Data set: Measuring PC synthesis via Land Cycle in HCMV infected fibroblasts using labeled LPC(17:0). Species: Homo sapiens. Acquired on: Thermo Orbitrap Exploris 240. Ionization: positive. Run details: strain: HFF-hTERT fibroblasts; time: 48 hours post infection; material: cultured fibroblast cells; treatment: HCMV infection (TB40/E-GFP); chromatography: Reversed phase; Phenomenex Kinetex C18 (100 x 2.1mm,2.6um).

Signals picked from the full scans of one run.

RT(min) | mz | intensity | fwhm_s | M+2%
13.95 | 526.2024 | 2.9e4 | 24 | -
13.95 | 313.2736 | 2.7e4 | 4 | -
13.95 | 763.2182 | 2.7e4 | 7 | -
13.95 | 359.0285 | 2.7e4 | 8 | -
13.97 | 468.1687 | 2.4e4 | 7 | -
13.98 | 907.8509 | 3.0e4 | 15 | -
13.99 | 408.2381 | 3.0e4 | 24 | -
14.00 | 548.3944 | 2.7e4 | 56 | -
14.00 | 331.2483 | 2.4e4 | 8 | -
14.01 | 217.1070 | 2.8e4 | 5 | -
14.01 | 758.7237 | 2.8e4 | 9 | -
14.01 | 505.1987 | 2.7e4 | 8 | -
14.01 | 450.2852 | 2.4e4 | 14 | -
14.02 | 462.2657 | 2.9e4 | 60 | -
14.03 | 585.4835 | 2.6e4 | 8 | -
14.03 | 574.4104 | 2.5e4 | 6 | -
14.03 | 499.4356 | 2.5e4 | 15 | -
14.04 | 1430.2439 | 6.2e4 | 26 | -
14.04 | 302.3054 | 3.3e4 | 33 | -
14.04 | 673.6078 | 2.9e4 | 13 | -
14.04 | 402.2084 | 2.4e4 | 10 | -
14.05 | 676.5570 | 3.2e4 | 54 | -
14.05 | 764.6395 | 3.2e4 | 27 | -
14.05 | 979.8523 | 2.7e4 | 11 | -
14.06 | 614.1805 | 3.0e4 | 25 | -
14.06 | 681.4839 | 3.0e4 | 11 | -
14.06 | 547.3629 | 2.6e4 | 15 | -
14.06 | 804.5047 | 2.4e4 | 6 | -
14.07 | 1514.3399 | 3.7e4 | 11 | -
14.07 | 590.5359 | 3.4e4 | 108 | -
14.07 | 372.3472 | 3.0e4 | 18 | -
14.07 | 974.9079 | 2.6e4 | 5 | -
14.07 | 297.0823 | 2.5e4 | 10 | -
14.07 | 757.3566 | 2.4e4 | 9 | -
14.07 | 534.3425 | 2.4e4 | 4 | -
14.07 | 763.7291 | 2.4e4 | 18 | -
14.08 | 1431.2527 | 6.1e4 | 13 | -
14.08 | 1240.3445 | 5.7e4 | 3 | -
14.08 | 908.8628 | 3.1e4 | 43 | -
14.08 | 330.3367 | 2.9e4 | 21 | -
14.08 | 621.4969 | 2.6e4 | 6 | -
14.08 | 559.4240 | 2.6e4 | 4 | -
14.08 | 321.2635 | 2.4e4 | 9 | -
14.09 | 766.5810 | 3.6e4 | 14 | -
14.09 | 415.2725 | 3.5e4 | 55 | -
14.09 | 675.5087 | 2.9e4 | 9 | -
14.09 | 1436.2095 | 2.4e4 | 4 | -
14.10 | 396.2286 | 3.7e4 | 66 | -
14.10 | 967.8519 | 2.9e4 | 5 | -
14.10 | 493.2581 | 2.6e4 | 23 | -
14.10 | 352.3057 | 2.5e4 | 6 | -
14.12 | 382.3165 | 2.9e4 | 12 | -
14.13 | 282.2791 | 4.2e4 | 20 | -
14.13 | 836.2382 | 2.7e4 | 33 | -
14.14 | 948.8935 | 3.0e4 | 4 | -
14.14 | 420.2466 | 2.9e4 | 26 | -
14.15 | 364.1602 | 3.7e4 | 20 | -
14.15 | 943.8514 | 2.9e4 | 19 | -
14.15 | 341.1747 | 2.9e4 | 5 | -
14.16 | 420.2188 | 3.0e4 | 14 | -
14.16 | 379.1308 | 2.8e4 | 33 | -
14.16 | 480.3957 | 2.7e4 | 9 | -
14.16 | 936.8919 | 2.4e4 | 28 | -
14.16 | 474.2850 | 2.4e4 | 12 | -
14.16 | 560.4961 | 2.4e4 | 8 | -
14.18 | 630.5580 | 2.8e4 | 23 | -
14.18 | 372.3192 | 2.7e4 | 8 | -
14.19 | 1278.3533 | 5.4e4 | 4 | -
14.19 | 665.4605 | 4.4e4 | 13 | -
14.19 | 811.7584 | 4.3e4 | 9 | -
14.19 | 1457.2715 | 4.3e4 | 22 | -
14.19 | 1277.3549 | 3.7e4 | 3 | -
14.19 | 768.7078 | 3.7e4 | 43 | -
14.19 | 974.9080 | 3.4e4 | 4 | -
14.19 | 909.7859 | 3.4e4 | 55 | -
14.19 | 536.3370 | 3.2e4 | 6 | -
14.19 | 883.7696 | 3.2e4 | 10 | -
14.19 | 763.7291 | 3.2e4 | 9 | -
14.19 | 707.3558 | 3.1e4 | 29 | -
14.19 | 973.8984 | 3.1e4 | 13 | -
14.19 | 940.8318 | 3.1e4 | 14 | -
14.19 | 920.8631 | 2.8e4 | 16 | -
14.19 | 455.1676 | 2.6e4 | 33 | -
14.19 | 660.5927 | 2.6e4 | 23 | -
14.19 | 544.4571 | 2.5e4 | 8 | -
14.20 | 472.4360 | 3.3e4 | 36 | -
14.20 | 261.1485 | 2.7e4 | 21 | -
14.20 | 514.3526 | 2.7e4 | 11 | -
14.20 | 435.2143 | 2.6e4 | 5 | -
14.20 | 366.3216 | 2.4e4 | 5 | -
14.21 | 614.1803 | 3.1e4 | 45 | -
14.21 | 281.0511 | 2.8e4 | 25 | -
14.21 | 762.5576 | 2.4e4 | 12 | -
14.22 | 621.4970 | 2.4e4 | 8 | -
14.22 | 748.5422 | 2.4e4 | 17 | -
14.23 | 449.1546 | 3.3e4 | 64 | -
14.23 | 449.2728 | 2.9e4 | 28 | -
14.23 | 541.4476 | 2.7e4 | 4 | -
14.23 | 786.4940 | 2.4e4 | 5 | -
14.24 | 647.4584 | 3.2e4 | 86 | -
14.25 | 415.1520 | 2.8e4 | 7 | -
14.25 | 681.4837 | 2.6e4 | 4 | -
14.27 | 773.2744 | 2.6e4 | 5 | -
14.27 | 493.2578 | 2.4e4 | 5 | -
14.28 | 631.4821 | 3.4e4 | 35 | -
14.29 | 443.1846 | 3.3e4 | 15 | -
14.29 | 236.1726 | 2.8e4 | 62 | -
14.30 | 705.5193 | 3.0e4 | 6 | -
14.31 | 1316.3637 | 3.9e4 | 4 | -
14.31 | 408.2382 | 2.8e4 | 42 | -
14.31 | 979.8525 | 2.8e4 | 15 | -
14.32 | 1315.8626 | 5.2e4 | 4 | -
14.32 | 1314.3632 | 3.3e4 | 3 | -
14.32 | 438.2755 | 2.8e4 | 41 | -
14.32 | 495.2715 | 2.6e4 | 4 | -
14.33 | 445.1199 | 3.1e4 | 11 | -
14.33 | 853.7258 | 3.0e4 | 29 | -
14.33 | 329.1940 | 2.5e4 | 6 | -
14.34 | 838.7858 | 3.2e4 | 20 | -
14.34 | 450.2852 | 3.0e4 | 8 | -
14.34 | 436.2332 | 2.7e4 | 14 | -
14.34 | 366.3214 | 2.4e4 | 14 | -
14.35 | 1459.2838 | 5.2e4 | 13 | -
14.35 | 762.4577 | 3.1e4 | 28 | -
14.35 | 878.7293 | 3.1e4 | 11 | -
14.35 | 971.8825 | 3.0e4 | 13 | -
14.35 | 690.5000 | 2.8e4 | 62 | -
14.35 | 541.4466 | 2.8e4 | 9 | -
14.35 | 726.4368 | 2.7e4 | 8 | -
14.35 | 786.4949 | 2.6e4 | 6 | -
14.35 | 428.2795 | 2.6e4 | 11 | -
14.35 | 855.7420 | 2.4e4 | 9 | -
14.36 | 390.2276 | 5.0e4 | 26 | -
14.36 | 327.0782 | 2.9e4 | 12 | -
14.37 | 852.7992 | 2.4e4 | 9 | -
14.39 | 661.6170 | 2.9e4 | 20 | -
14.39 | 280.1625 | 2.9e4 | 10 | -
14.40 | 675.5086 | 3.0e4 | 24 | -
14.40 | 645.5759 | 2.4e4 | 5 | -
14.41 | 378.2182 | 3.0e4 | 22 | -
14.41 | 544.4569 | 2.4e4 | 6 | -
14.43 | 509.4563 | 3.4e4 | 21 | -
14.43 | 471.4045 | 2.7e4 | 7 | -
14.43 | 512.3369 | 2.4e4 | 8 | -
14.44 | 1351.8730 | 4.9e4 | 6 | -
14.44 | 1352.3740 | 3.5e4 | 5 | -
14.44 | 945.8668 | 2.8e4 | 4 | -
14.44 | 445.2696 | 2.5e4 | 7 | -
14.45 | 492.4280 | 3.8e4 | 8 | -
14.45 | 200.2009 | 3.2e4 | 15 | -
14.46 | 462.1465 | 4.7e4 | 31 | -
14.46 | 341.1747 | 3.0e4 | 7 | -
14.47 | 565.4346 | 3.1e4 | 33 | -
14.47 | 689.1997 | 2.9e4 | 7 | -
14.48 | 726.3696 | 3.0e4 | 39 | -
14.48 | 880.8294 | 2.9e4 | 34 | -
14.48 | 372.3473 | 2.7e4 | 11 | -
14.48 | 420.2188 | 2.4e4 | 18 | -
14.49 | 744.7081 | 2.8e4 | 16 | -
14.50 | 429.2401 | 2.8e4 | 39 | -
14.50 | 217.1071 | 2.8e4 | 30 | -
14.51 | 486.3020 | 3.4e4 | 50 | -
14.51 | 226.1801 | 3.1e4 | 4 | -
14.52 | 763.2182 | 3.3e4 | 23 | -
14.54 | 428.2795 | 2.9e4 | 6 | -
14.55 | 1388.8813 | 4.3e4 | 3 | -
14.55 | 544.4570 | 2.5e4 | 8 | -
14.56 | 600.4680 | 2.7e4 | 15 | -
14.56 | 321.2635 | 2.5e4 | 9 | -
14.57 | 565.5666 | 6.0e4 | 18 | -
14.57 | 936.8930 | 3.3e4 | 6 | -
14.57 | 909.7860 | 3.2e4 | 15 | -
14.57 | 1485.3019 | 2.9e4 | 16 | -
14.57 | 532.4648 | 2.8e4 | 8 | -
14.57 | 541.4467 | 2.7e4 | 9 | -
14.57 | 973.8985 | 2.7e4 | 3 | -
14.57 | 445.1199 | 2.4e4 | 13 | -
14.58 | 880.7447 | 2.8e4 | 11 | -
14.58 | 313.2739 | 2.6e4 | 4 | -
14.58 | 647.2978 | 2.4e4 | 8 | -
14.60 | 549.3615 | 2.7e4 | 20 | -
14.61 | 836.2378 | 2.5e4 | 26 | -
14.62 | 415.1520 | 2.5e4 | 3 | -
14.62 | 492.3325 | 2.4e4 | 9 | -
14.63 | 480.3227 | 2.9e4 | 21 | -
14.63 | 945.8679 | 2.7e4 | 9 | -
14.64 | 436.2332 | 3.4e4 | 12 | -
14.64 | 570.3696 | 2.9e4 | 8 | -
14.64 | 486.2758 | 2.5e4 | 21 | -
14.64 | 602.5261 | 2.4e4 | 6 | -
14.65 | 1425.8931 | 5.7e4 | 4 | -
14.65 | 1487.3155 | 2.7e4 | 8 | -
14.65 | 971.8830 | 2.6e4 | 9 | -
14.66 | 601.4865 | 3.9e4 | 31 | -
14.66 | 607.4337 | 3.4e4 | 90 | -
14.66 | 752.4013 | 2.7e4 | 8 | -
14.66 | 689.1984 | 2.6e4 | 4 | -
14.66 | 514.3527 | 2.5e4 | 11 | -
14.66 | 560.4962 | 2.4e4 | 4 | -
14.67 | 621.4973 | 2.4e4 | 24 | -
